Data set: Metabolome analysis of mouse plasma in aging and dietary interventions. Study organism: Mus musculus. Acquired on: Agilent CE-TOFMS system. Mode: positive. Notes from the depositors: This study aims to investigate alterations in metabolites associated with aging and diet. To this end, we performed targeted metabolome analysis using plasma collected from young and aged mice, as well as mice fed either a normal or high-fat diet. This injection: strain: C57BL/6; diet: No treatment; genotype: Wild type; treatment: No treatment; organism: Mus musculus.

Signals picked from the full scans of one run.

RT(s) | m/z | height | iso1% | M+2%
1831 | 66.024 | 8.5e3 | - | -
1832 | 107.069 | 4.0e3 | - | -
1834 | 55.037 | 1.1e4 | - | -
1835 | 68.998 | 5.8e3 | - | -
1835 | 66.775 | 4.0e3 | - | -
1836 | 182.038 | 3.0e3 | - | -
1836 | 425.220 | 6.6e3 | - | -
1836 | 67.030 | 3.4e3 | - | -
1837 | 135.027 | 3.2e3 | - | -
1838 | 67.304 | 2.8e3 | - | -
1838 | 385.291 | 2.6e3 | - | -
1838 | 68.071 | 2.7e3 | - | -
1839 | 66.950 | 3.5e3 | - | -
1840 | 116.996 | 5.6e3 | - | -
1840 | 66.785 | 3.9e3 | - | -
1841 | 151.095 | 4.6e3 | - | -
1842 | 66.029 | 9.1e3 | - | -
1844 | 68.019 | 4.3e3 | - | -
1846 | 107.069 | 3.6e3 | - | -
1846 | 68.076 | 2.5e3 | - | -
1848 | 165.014 | 2.5e3 | - | -
1848 | 65.968 | 9.2e3 | - | -
1848 | 297.239 | 3.0e3 | - | -
1850 | 66.658 | 4.3e3 | - | -
1852 | 162.995 | 4.1e3 | - | -
1854 | 425.213 | 7.1e3 | - | -
1856 | 117.009 | 2.8e3 | - | -
1857 | 66.249 | 7.7e3 | - | -
1857 | 64.984 | 2.7e3 | - | -
1858 | 129.033 | 4.8e3 | - | -
1858 | 67.238 | 2.9e3 | - | -
1859 | 55.037 | 1.1e4 | - | -
1861 | 64.017 | 3.2e3 | - | -
1862 | 68.019 | 3.7e3 | - | -
1862 | 116.991 | 6.9e3 | - | -
1862 | 134.997 | 6.8e3 | - | -
1862 | 162.991 | 5.5e3 | - | -
1862 | 135.027 | 3.6e3 | - | -
1862 | 84.962 | 3.4e3 | - | -
1862 | 134.039 | 2.5e3 | - | -
1863 | 179.028 | 3.0e3 | - | -
1864 | 66.028 | 8.8e3 | - | -
1865 | 83.149 | 2.9e3 | - | -
1866 | 65.991 | 9.2e3 | - | -
1866 | 68.024 | 4.0e3 | - | -
1867 | 69.056 | 8.4e3 | - | -
1867 | 297.245 | 2.7e3 | - | -
1868 | 66.362 | 6.5e3 | - | -
1868 | 197.224 | 2.7e3 | - | -
1869 | 66.296 | 7.4e3 | - | -
1869 | 66.563 | 4.9e3 | - | -
1871 | 425.220 | 6.6e3 | - | -
1871 | 66.964 | 3.4e3 | - | -
1871 | 93.049 | 2.7e3 | - | -
1872 | 66.738 | 4.0e3 | - | -
1872 | 67.238 | 2.9e3 | - | -
1872 | 66.230 | 8.1e3 | - | -
1872 | 66.803 | 3.9e3 | - | -
1872 | 147.041 | 2.8e3 | - | -
1873 | 66.898 | 3.5e3 | - | -
1874 | 68.019 | 3.8e3 | - | -
1874 | 66.851 | 3.6e3 | - | -
1874 | 66.465 | 5.6e3 | - | -
1874 | 457.353 | 2.8e3 | - | -
1874 | 67.314 | 2.6e3 | - | -
1875 | 116.996 | 4.8e3 | - | -
1875 | 66.757 | 3.9e3 | - | -
1875 | 87.080 | 2.7e3 | - | -
1876 | 68.076 | 2.7e3 | - | -
1877 | 66.945 | 3.5e3 | - | -
1877 | 67.162 | 3.4e3 | - | -
1877 | 297.245 | 2.6e3 | - | -
1879 | 97.203 | 2.5e3 | - | -
1880 | 425.213 | 6.5e3 | - | -
1880 | 135.023 | 2.9e3 | - | -
1882 | 93.052 | 2.9e3 | - | -
1886 | 66.319 | 6.6e3 | - | -
1886 | 64.980 | 3.0e3 | - | -
1887 | 135.027 | 3.2e3 | - | -
1888 | 67.021 | 3.3e3 | - | -
1888 | 116.991 | 6.1e3 | - | -
1888 | 84.959 | 2.9e3 | - | -
1889 | 68.023 | 3.8e3 | - | -
1890 | 116.996 | 5.8e3 | - | -
1892 | 67.224 | 2.9e3 | - | -
1892 | 66.908 | 3.3e3 | - | -
1893 | 66.521 | 5.3e3 | - | -
1893 | 67.247 | 2.9e3 | - | -
1894 | 425.220 | 7.0e3 | - | -
1894 | 66.813 | 3.9e3 | - | -
1896 | 64.016 | 3.2e3 | - | -
1896 | 66.912 | 3.5e3 | - | -
1896 | 135.028 | 3.1e3 | - | -
1898 | 66.719 | 4.2e3 | - | -
1898 | 66.870 | 3.6e3 | - | -
1900 | 66.681 | 4.4e3 | - | -
1901 | 147.041 | 2.6e3 | - | -
1902 | 66.643 | 4.6e3 | - | -
1902 | 51.106 | 2.5e3 | - | -
1902 | 66.559 | 5.0e3 | - | -
1902 | 67.025 | 3.3e3 | - | -
1902 | 297.245 | 2.7e3 | - | -
1904 | 162.995 | 4.2e3 | - | -
1904 | 66.917 | 3.6e3 | - | -
1905 | 116.991 | 5.4e3 | - | -
1906 | 66.785 | 4.0e3 | - | -
1912 | 116.996 | 5.7e3 | - | -
1912 | 165.063 | 5.7e3 | - | -
1914 | 67.200 | 3.0e3 | - | -
1914 | 66.926 | 3.6e3 | - | -
1914 | 83.149 | 2.8e3 | - | -
1915 | 107.069 | 4.2e3 | - | -
1916 | 67.375 | 2.5e3 | - | -
1917 | 66.024 | 8.8e3 | - | -
1918 | 66.230 | 8.7e3 | - | -
1918 | 66.724 | 4.1e3 | - | -
1919 | 87.080 | 2.8e3 | - | -
1920 | 385.291 | 2.7e3 | - | -
1922 | 197.229 | 2.6e3 | - | -
1923 | 425.220 | 7.0e3 | - | -
1923 | 297.245 | 2.6e3 | - | -
1924 | 93.049 | 2.7e3 | - | -
1924 | 66.019 | 8.8e3 | - | -
1924 | 116.996 | 5.5e3 | - | -
1927 | 68.021 | 3.8e3 | - | -
1927 | 135.027 | 3.1e3 | - | -
1927 | 84.962 | 2.7e3 | - | -
1928 | 158.089 | 3.4e3 | - | -
1930 | 66.766 | 3.8e3 | - | -
1936 | 66.436 | 5.9e3 | - | -
1936 | 164.984 | 2.8e3 | - | -
1938 | 55.037 | 1.1e4 | - | -
1938 | 66.832 | 3.6e3 | - | -
1938 | 66.907 | 3.2e3 | - | -
1940 | 67.026 | 3.3e3 | - | -
1940 | 457.353 | 3.2e3 | - | -
1940 | 162.995 | 4.0e3 | - | -
1941 | 297.239 | 2.8e3 | - | -
1941 | 64.019 | 2.7e3 | - | -
1942 | 66.677 | 4.2e3 | - | -
1942 | 87.080 | 2.7e3 | - | -
1943 | 135.024 | 3.1e3 | - | -
1944 | 66.404 | 6.0e3 | - | -
1944 | 83.149 | 2.7e3 | - | -
1944 | 66.019 | 8.9e3 | - | -
1945 | 107.069 | 4.1e3 | - | -
1946 | 87.077 | 2.6e3 | - | -
1947 | 135.027 | 2.8e3 | - | -
1950 | 137.041 | 3.4e3 | - | -
1951 | 93.049 | 2.9e3 | - | -
1952 | 107.073 | 3.5e3 | - | -
1955 | 66.253 | 7.8e3 | - | -
1956 | 425.213 | 7.0e3 | - | -
1956 | 87.080 | 2.7e3 | - | -
1958 | 65.972 | 9.5e3 | - | -
1958 | 84.962 | 3.1e3 | - | -
1959 | 162.991 | 5.4e3 | - | -
1959 | 67.002 | 3.2e3 | - | -
1961 | 66.813 | 3.7e3 | - | -
1962 | 66.362 | 6.3e3 | - | -
1963 | 107.073 | 3.6e3 | - | -
1964 | 297.245 | 2.9e3 | - | -
1966 | 84.963 | 2.9e3 | - | -
1966 | 116.991 | 6.1e3 | - | -
1966 | 165.014 | 2.6e3 | - | -
1967 | 66.908 | 3.4e3 | - | -
1967 | 67.021 | 3.3e3 | - | -
1968 | 83.149 | 2.7e3 | - | -
1969 | 165.063 | 5.5e3 | - | -
1969 | 107.069 | 3.5e3 | - | -
1969 | 135.027 | 3.2e3 | - | -
1970 | 162.991 | 5.4e3 | - | -
1970 | 116.996 | 5.6e3 | - | -
1970 | 135.023 | 3.5e3 | - | -
1971 | 68.019 | 4.2e3 | - | -
1971 | 457.353 | 2.9e3 | - | -
1973 | 65.977 | 9.0e3 | - | -
1973 | 68.072 | 2.6e3 | - | -
1974 | 153.031 | 7.3e3 | - | -
1974 | 93.052 | 2.8e3 | - | -
1975 | 66.352 | 6.5e3 | - | -
1976 | 66.418 | 6.0e3 | - | -
1976 | 67.026 | 3.4e3 | - | -
1980 | 107.073 | 3.8e3 | - | -
1981 | 107.069 | 3.8e3 | - | -
1983 | 87.081 | 2.5e3 | - | -
1984 | 66.230 | 8.7e3 | - | -
1984 | 182.033 | 3.4e3 | - | -
1984 | 66.029 | 8.8e3 | - | -
1985 | 67.026 | 3.3e3 | - | -
1985 | 83.150 | 2.6e3 | - | -
1986 | 425.220 | 6.7e3 | - | -
1986 | 66.484 | 5.4e3 | - | -
1986 | 135.023 | 3.2e3 | - | -
1986 | 297.239 | 2.9e3 | - | -
1988 | 297.245 | 2.7e3 | - | -
1988 | 66.517 | 5.1e3 | - | -
1989 | 425.213 | 6.9e3 | - | -
1989 | 69.000 | 5.2e3 | - | -
1989 | 68.018 | 3.9e3 | - | -
1989 | 93.049 | 2.8e3 | - | -
1991 | 64.017 | 3.5e3 | - | -
1993 | 151.095 | 4.5e3 | - | -
1993 | 135.028 | 3.3e3 | - | -
1993 | 152.047 | 2.9e3 | - | -
1993 | 97.211 | 2.8e3 | - | -
1993 | 163.993 | 2.8e3 | - | -
1994 | 65.906 | 1.0e4 | - | -
1994 | 66.230 | 8.5e3 | - | -
1994 | 425.220 | 6.5e3 | - | -
1994 | 116.996 | 5.4e3 | - | -
1994 | 162.995 | 4.8e3 | - | -
1994 | 66.964 | 3.5e3 | - | -
1994 | 107.069 | 3.7e3 | - | -
1996 | 66.610 | 4.9e3 | - | -
1997 | 369.301 | 5.0e3 | - | -
1998 | 425.213 | 6.8e3 | - | -
2000 | 68.021 | 3.7e3 | - | -
2001 | 66.535 | 4.9e3 | - | -
2002 | 67.238 | 3.2e3 | - | -
2003 | 165.014 | 2.6e3 | - | -
2006 | 97.171 | 6.2e3 | - | -
2006 | 297.239 | 2.8e3 | - | -
2006 | 67.370 | 2.6e3 | - | -
2007 | 425.220 | 6.5e3 | - | -
2007 | 68.023 | 4.0e3 | - | -
2007 | 107.069 | 3.7e3 | - | -
2008 | 67.181 | 3.4e3 | - | -
2008 | 64.980 | 3.0e3 | - | -
2010 | 66.024 | 9.0e3 | - | -
2010 | 385.291 | 2.9e3 | - | -
2011 | 66.464 | 5.7e3 | - | -
2011 | 68.076 | 3.0e3 | - | -
2011 | 97.212 | 2.5e3 | - | -
2012 | 66.677 | 4.4e3 | - | -
2012 | 67.025 | 3.2e3 | - | -
2012 | 182.038 | 2.6e3 | - | -
2014 | 55.037 | 1.1e4 | - | -
2014 | 68.024 | 4.0e3 | - | -
2014 | 122.059 | 3.6e3 | - | -
2014 | 297.239 | 2.9e3 | 25 | -
2016 | 425.213 | 6.6e3 | - | -
2016 | 66.390 | 6.1e3 | - | -
2016 | 66.950 | 3.3e3 | - | -
2017 | 66.254 | 7.7e3 | - | -
2018 | 134.039 | 2.6e3 | - | -
2020 | 67.257 | 2.7e3 | - | -
2021 | 425.220 | 6.8e3 | - | -
2021 | 107.073 | 3.6e3 | - | -
2022 | 66.484 | 5.3e3 | - | -
2024 | 93.052 | 2.9e3 | - | -
2024 | 66.728 | 4.0e3 | - | -
2024 | 83.149 | 2.8e3 | - | -
2028 | 457.353 | 3.1e3 | - | -
2029 | 425.212 | 6.9e3 | - | -
2031 | 68.019 | 3.7e3 | - | -
2032 | 66.371 | 6.3e3 | - | -
2032 | 66.587 | 4.9e3 | - | -
2032 | 66.889 | 3.5e3 | - | -
2033 | 65.911 | 1.0e4 | - | -
2033 | 68.076 | 2.8e3 | - | -
2033 | 67.389 | 2.6e3 | - | -
2034 | 135.027 | 3.3e3 | - | -
2034 | 116.996 | 5.3e3 | - | -
2034 | 67.021 | 3.1e3 | - | -
2034 | 87.080 | 2.7e3 | - | -
2037 | 66.785 | 3.9e3 | - | -
2037 | 107.073 | 3.8e3 | - | -
2040 | 66.908 | 3.3e3 | - | -
2041 | 67.021 | 3.1e3 | - | -
2041 | 93.049 | 3.0e3 | - | -
2042 | 66.230 | 8.3e3 | - | -
2042 | 66.955 | 3.2e3 | - | -
2042 | 297.239 | 2.6e3 | - | -
2044 | 66.531 | 5.1e3 | - | -
2044 | 135.023 | 2.9e3 | - | -
2046 | 66.888 | 3.5e3 | - | -
2048 | 68.997 | 5.7e3 | - | -
2048 | 66.997 | 3.2e3 | - | -
2049 | 68.076 | 2.5e3 | - | -
2050 | 83.149 | 2.7e3 | - | -
2050 | 97.202 | 2.6e3 | - | -
2051 | 68.023 | 4.3e3 | - | -
2051 | 66.785 | 3.7e3 | - | -
2052 | 297.245 | 2.8e3 | - | -
2053 | 162.991 | 5.8e3 | - | -
2053 | 135.027 | 3.5e3 | - | -
2053 | 84.962 | 3.2e3 | - | -
2054 | 425.220 | 7.0e3 | - | -
2054 | 116.991 | 5.9e3 | - | -
2054 | 385.291 | 2.6e3 | - | -
2056 | 107.073 | 3.6e3 | - | -
2058 | 64.979 | 2.8e3 | - | -
2060 | 153.031 | 8.1e3 | - | -
2060 | 66.230 | 8.4e3 | - | -
2060 | 116.986 | 4.7e3 | - | -
2061 | 116.996 | 5.0e3 | - | -
2062 | 107.069 | 3.6e3 | - | -
2062 | 297.239 | 2.7e3 | - | -
2064 | 66.315 | 7.0e3 | - | -
2066 | 68.017 | 3.9e3 | - | -
2068 | 162.996 | 3.5e3 | - | -
2068 | 425.220 | 6.6e3 | - | -
2069 | 66.893 | 3.5e3 | - | -
2072 | 64.976 | 2.8e3 | - | -
2074 | 377.330 | 3.2e3 | - | -
2075 | 107.073 | 3.7e3 | - | -
2076 | 97.171 | 8.3e3 | - | -
2076 | 66.314 | 6.8e3 | - | -
2076 | 116.996 | 4.9e3 | - | -
2076 | 83.150 | 2.9e3 | - | -
2078 | 66.663 | 4.4e3 | - | -
2078 | 68.022 | 3.9e3 | - | -
2079 | 135.023 | 2.7e3 | - | -
2080 | 377.323 | 3.0e3 | - | -
2083 | 66.474 | 5.3e3 | - | -
2084 | 93.020 | 7.7e3 | - | -
2084 | 97.211 | 2.6e3 | - | -
2084 | 93.048 | 2.6e3 | - | -
2085 | 425.213 | 6.7e3 | - | -
2086 | 66.230 | 8.1e3 | - | -
2087 | 68.018 | 4.3e3 | - | -
2090 | 66.024 | 9.1e3 | - | -
2090 | 116.991 | 6.0e3 | - | -
2090 | 66.625 | 4.7e3 | - | -
2090 | 182.033 | 3.6e3 | - | -
2090 | 135.024 | 3.7e3 | - | -
2091 | 297.239 | 2.9e3 | - | -
2092 | 55.037 | 1.0e4 | - | -
2092 | 66.479 | 5.5e3 | - | -
2092 | 67.030 | 3.2e3 | - | -
2093 | 107.069 | 4.0e3 | - | -
2094 | 66.644 | 4.4e3 | - | -
2095 | 162.991 | 4.6e3 | - | -
2095 | 457.353 | 3.0e3 | - | -
2096 | 65.986 | 8.9e3 | - | -
2096 | 116.996 | 5.2e3 | - | -
2098 | 66.230 | 8.1e3 | - | -
2098 | 67.021 | 3.2e3 | - | -
2099 | 66.535 | 5.0e3 | - | -
2099 | 297.245 | 2.6e3 | - | -
2100 | 135.027 | 3.0e3 | - | -
2100 | 297.239 | 2.8e3 | - | -
2102 | 425.220 | 6.9e3 | - | -
2104 | 68.023 | 4.1e3 | - | -
2105 | 64.983 | 2.8e3 | - | -
2106 | 66.296 | 7.1e3 | - | -
2106 | 68.067 | 2.8e3 | - | -
2109 | 66.024 | 9.2e3 | - | -
2109 | 425.220 | 6.6e3 | - | -
2109 | 66.474 | 5.6e3 | - | -
2110 | 116.996 | 6.5e3 | - | -
2110 | 64.018 | 3.6e3 | - | -
2111 | 135.027 | 3.1e3 | - | -
2112 | 65.967 | 9.6e3 | - | -
2112 | 147.041 | 2.8e3 | - | -
2114 | 67.025 | 3.4e3 | - | -
2115 | 64.016 | 3.0e3 | - | -
2116 | 135.023 | 3.0e3 | - | -
2116 | 182.038 | 3.0e3 | - | -
2116 | 297.239 | 2.9e3 | 21 | -
2116 | 87.080 | 2.8e3 | - | -
2116 | 162.991 | 3.8e3 | - | -
2117 | 107.069 | 3.8e3 | - | -
2118 | 425.212 | 7.0e3 | - | -
2118 | 68.023 | 3.9e3 | - | -
2118 | 64.020 | 2.6e3 | - | -
2118 | 66.625 | 4.5e3 | - | -
2120 | 65.930 | 9.7e3 | - | -
2120 | 67.026 | 3.3e3 | - | -
2121 | 116.991 | 5.2e3 | - | -
2121 | 83.149 | 2.7e3 | - | -
2122 | 297.245 | 2.6e3 | - | -
2124 | 311.260 | 5.0e3 | - | -
2124 | 66.978 | 3.3e3 | - | -
2125 | 68.018 | 4.0e3 | - | -
2125 | 135.023 | 3.1e3 | - | -
2128 | 66.230 | 8.1e3 | - | -
2130 | 66.029 | 8.6e3 | - | -
2130 | 425.220 | 5.6e3 | - | -
2130 | 66.610 | 4.7e3 | - | -
2131 | 66.813 | 3.5e3 | - | -
2132 | 297.239 | 2.9e3 | - | -
2133 | 144.057 | 2.9e3 | - | -
2133 | 195.034 | 2.6e3 | - | -
2135 | 195.134 | 6.5e3 | 14 | -
2135 | 66.549 | 4.8e3 | - | -
2135 | 377.330 | 3.4e3 | - | -
2135 | 66.898 | 3.3e3 | - | -
2135 | 122.067 | 2.9e3 | - | -
2135 | 68.072 | 2.7e3 | - | -
2135 | 182.038 | 2.6e3 | - | -
2136 | 66.474 | 5.3e3 | - | -
2136 | 177.018 | 3.2e3 | - | -
2138 | 65.930 | 9.4e3 | - | -
2138 | 65.968 | 8.9e3 | - | -
2140 | 67.025 | 3.2e3 | - | -
2141 | 67.200 | 3.2e3 | - | -
2142 | 66.578 | 4.6e3 | - | -
2142 | 116.996 | 4.2e3 | - | -
